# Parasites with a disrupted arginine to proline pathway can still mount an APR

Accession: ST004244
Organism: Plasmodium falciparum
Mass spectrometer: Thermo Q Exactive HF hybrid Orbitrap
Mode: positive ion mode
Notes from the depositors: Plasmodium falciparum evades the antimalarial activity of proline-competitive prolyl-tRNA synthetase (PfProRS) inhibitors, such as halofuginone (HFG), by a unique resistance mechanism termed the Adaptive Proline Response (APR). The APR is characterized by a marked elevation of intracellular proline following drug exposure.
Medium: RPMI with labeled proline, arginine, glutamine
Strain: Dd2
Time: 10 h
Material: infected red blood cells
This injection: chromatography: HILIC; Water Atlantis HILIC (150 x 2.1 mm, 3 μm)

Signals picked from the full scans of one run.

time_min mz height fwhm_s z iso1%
1.26 124.087 1.6e7 2 - -
1.27 124.087 1.6e7 1 - -
1.29 124.087 1.7e7 2 1 7
1.30 102.127 1.0e7 1 - -
1.32 74.096 6.6e6 3 - -
1.35 102.128 1.0e7 3 - -
1.35 124.087 1.9e7 5 1 6
1.37 102.128 8.4e6 1 - -
1.38 124.087 2.0e7 2 - -
1.38 102.128 8.1e6 2 1 6
1.41 102.128 7.7e6 6 - -
1.41 124.087 2.1e7 3 - -
1.43 74.096 3.9e6 2 - -
1.44 214.089 1.4e7 12 - -
1.50 124.087 2.2e7 4 - -
1.51 102.128 4.9e6 1 - -
1.52 214.089 1.5e7 6 - -
1.54 124.087 2.3e7 3 1 7
1.55 102.128 5.0e6 2 - -
1.55 198.185 4.9e6 19 1 13
1.55 196.169 3.7e6 9 1 14
1.56 102.128 4.4e6 4 1 6
1.59 124.087 2.1e7 3 1 6
1.62 124.087 2.1e7 2 1 7
1.63 214.089 1.2e7 2 - -
1.64 124.087 2.0e7 1 - -
1.64 198.185 3.9e6 2 - -
1.65 214.089 1.2e7 2 - -
1.69 124.087 1.9e7 2 1 7
1.71 198.185 3.8e6 6 - -
1.72 654.330 1.1e7 5 1 35
1.72 637.304 7.1e6 5 1 36
1.74 214.089 1.3e7 5 - -
1.75 124.087 1.9e7 1 1 6
1.75 420.331 5.1e6 4 1 24
1.78 124.087 2.0e7 3 - -
1.80 124.087 2.0e7 7 - -
1.83 685.622 1.3e7 4 1 49
1.85 214.089 1.3e7 8 - -
1.86 369.351 2.5e7 2 1 30
1.90 701.617 4.1e7 4 1 49
1.90 648.628 6.0e6 4 1 46
1.92 124.087 1.8e7 1 - -
1.96 538.519 4.4e6 3 1 37
1.96 119.086 5.1e6 1 - -
1.97 665.654 4.5e6 3 1 47
1.97 119.086 1.6e7 1 1 7
1.97 399.249 4.6e6 4 1 19
1.98 119.086 1.9e7 1 1 12
1.98 135.080 4.9e6 2 1 13
1.99 415.210 1.5e8 3 1 27
1.99 432.237 7.7e7 3 1 26
1.99 460.268 2.8e7 4 1 29
1.99 338.341 2.5e7 3 - -
1.99 119.086 2.1e7 2 1 11
1.99 281.138 7.8e6 3 1 16
1.99 437.192 7.3e6 2 1 25
1.99 124.087 2.1e7 5 - -
2.00 339.344 6.2e6 3 - -
2.01 228.195 4.9e6 4 1 15
2.01 226.180 7.4e6 4 1 15
2.01 450.232 6.6e6 3 1 24
2.03 124.087 2.3e7 4 - -
2.04 214.089 1.6e7 10 - -
2.06 265.003 6.8e7 4 1 3
2.06 279.018 6.9e6 4 1 5
2.08 124.087 2.2e7 4 1 7
2.08 158.154 9.0e6 2 1 10
2.09 681.648 1.6e7 2 1 45
2.10 198.185 8.8e6 6 1 13
2.10 199.180 6.7e6 2 1 12
2.11 355.062 2.4e7 3 1 20
2.11 300.289 3.6e6 2 1 20
2.11 228.195 1.5e7 2 1 14
2.11 226.180 4.3e6 2 - -
2.13 214.089 2.4e7 3 - -
2.13 186.221 6.7e6 2 - -
2.15 214.089 2.3e7 2 - -
2.17 186.221 7.6e6 4 1 13
2.19 124.087 1.5e7 1 - -
2.21 186.221 6.6e6 2 - -
2.22 124.087 1.7e7 2 - -
2.28 214.089 1.7e7 4 - -
2.33 124.087 2.1e7 2 - -
2.34 124.087 2.3e7 3 - -
2.39 214.089 1.5e7 5 - -
2.41 124.087 2.4e7 3 - -
2.43 124.087 2.5e7 2 1 6
2.43 214.089 1.2e7 1 - -
2.47 124.087 2.6e7 3 - -
2.48 214.089 1.3e7 8 - -
2.49 124.087 2.6e7 1 - -
2.51 198.185 6.1e6 21 - -
2.52 124.087 2.3e7 1 1 6
2.52 228.195 1.6e7 2 1 14
2.53 124.087 2.3e7 3 1 6
2.53 198.185 1.1e7 3 1 0
2.53 207.159 4.1e6 3 1 11
2.56 124.087 2.0e7 1 - -
2.58 214.089 1.3e7 2 - -
2.63 214.089 1.3e7 4 1 0
2.65 124.087 2.3e7 2 - -
2.65 171.149 5.4e6 4 1 10
2.67 124.087 2.3e7 2 1 7
2.69 124.087 2.3e7 2 - -
2.71 124.087 2.3e7 1 - -
2.72 616.174 2.5e7 16 1 40
2.72 669.178 1.8e7 14 1 41
2.72 214.089 1.3e7 4 - -
2.72 652.151 4.2e6 14 1 37
2.78 124.087 2.3e7 3 - -
2.81 124.087 2.3e7 2 - -
2.84 214.089 1.4e7 6 - -
2.87 124.087 2.4e7 3 1 6
2.87 198.185 4.5e6 12 - -
2.89 186.221 3.8e6 14 - -
2.90 214.089 1.5e7 4 - -
2.92 124.087 2.4e7 1 - -
2.93 186.221 4.0e6 2 - -
2.93 124.087 2.4e7 1 - -
2.94 214.089 1.4e7 3 - -
2.95 198.185 4.5e6 17 - -
2.98 214.089 1.5e7 2 1 0
3.00 124.087 2.4e7 2 - -
3.02 355.062 6.5e6 17 - -
3.02 124.087 2.4e7 2 - -
3.03 214.089 1.5e7 4 - -
3.06 124.087 2.2e7 1 1 0
3.07 124.087 2.4e7 5 - -
3.10 186.221 4.0e6 9 - -
3.16 186.221 4.1e6 2 - -
3.16 124.087 2.3e7 5 - -
3.24 214.089 1.5e7 8 - -
3.26 124.087 1.9e7 3 1 7
3.27 614.179 4.4e6 21 1 35
3.28 214.089 1.6e7 2 - -
3.32 214.089 1.6e7 2 1 0
3.33 616.174 6.6e7 21 1 40
3.33 669.178 4.5e7 27 1 41
3.33 124.087 2.0e7 4 - -
3.33 652.151 1.1e7 25 1 33
3.33 651.144 4.7e6 20 - -
3.35 214.089 1.3e7 2 - -
3.36 124.087 1.9e7 2 1 8
3.37 124.087 2.1e7 3 1 7
3.41 214.089 1.6e7 4 1 0
3.43 198.185 3.9e6 7 - -
3.44 124.087 2.1e7 3 1 7
3.44 214.089 1.4e7 3 - -
3.46 186.221 4.0e6 7 - -
3.50 214.089 1.5e7 2 - -
3.51 114.091 3.8e6 1 - -
3.52 114.091 7.6e6 1 - -
3.53 198.185 4.2e6 3 - -
3.55 114.091 1.8e7 1 - -
3.56 124.087 1.0e7 2 - -
3.57 114.091 3.2e7 2 - -
3.57 198.185 4.2e6 1 - -
3.57 214.089 1.2e7 1 - -
3.57 186.221 5.4e6 6 - -
3.58 114.091 3.8e7 2 - -
3.58 214.089 1.4e7 1 - -
3.59 124.087 9.8e6 1 - -
3.59 198.185 4.1e6 1 - -
3.60 114.091 5.0e7 1 - -
3.61 214.089 1.4e7 1 - -
3.62 214.089 1.6e7 3 - -
3.63 114.091 6.2e7 4 - -
3.63 124.087 9.9e6 3 - -
3.65 186.221 6.0e6 6 - -
3.66 114.091 7.2e7 3 1 6
3.67 124.087 1.2e7 2 1 6
3.67 198.185 3.9e6 4 - -
3.68 198.185 4.0e6 4 - -
3.69 114.091 7.8e7 4 1 6
3.70 214.089 1.5e7 4 - -
3.70 115.095 5.5e6 4 - -
3.71 124.087 1.6e7 3 - -
3.73 124.087 1.7e7 1 - -
3.74 124.087 1.7e7 1 - -
3.75 124.087 1.9e7 2 - -
3.77 198.185 4.0e6 3 - -
3.78 114.091 5.2e7 3 - -
3.78 124.087 1.9e7 3 - -
3.80 114.091 3.5e7 3 - -
3.80 198.185 3.9e6 1 - -
3.81 124.087 2.0e7 3 - -
3.82 198.185 4.0e6 4 - -
3.83 186.221 8.9e6 14 1 12
3.87 124.087 2.0e7 2 - -
3.89 114.091 7.1e6 1 - -
3.89 123.055 5.5e6 2 - -
3.90 214.089 1.4e7 2 - -
3.91 124.087 2.0e7 2 1 7
3.92 123.055 6.7e6 2 - -
3.92 198.185 4.0e6 3 - -
3.93 114.091 5.6e6 2 - -
3.93 124.087 2.0e7 1 - -
3.93 114.091 6.2e6 3 - -
3.95 123.055 8.1e6 3 1 7
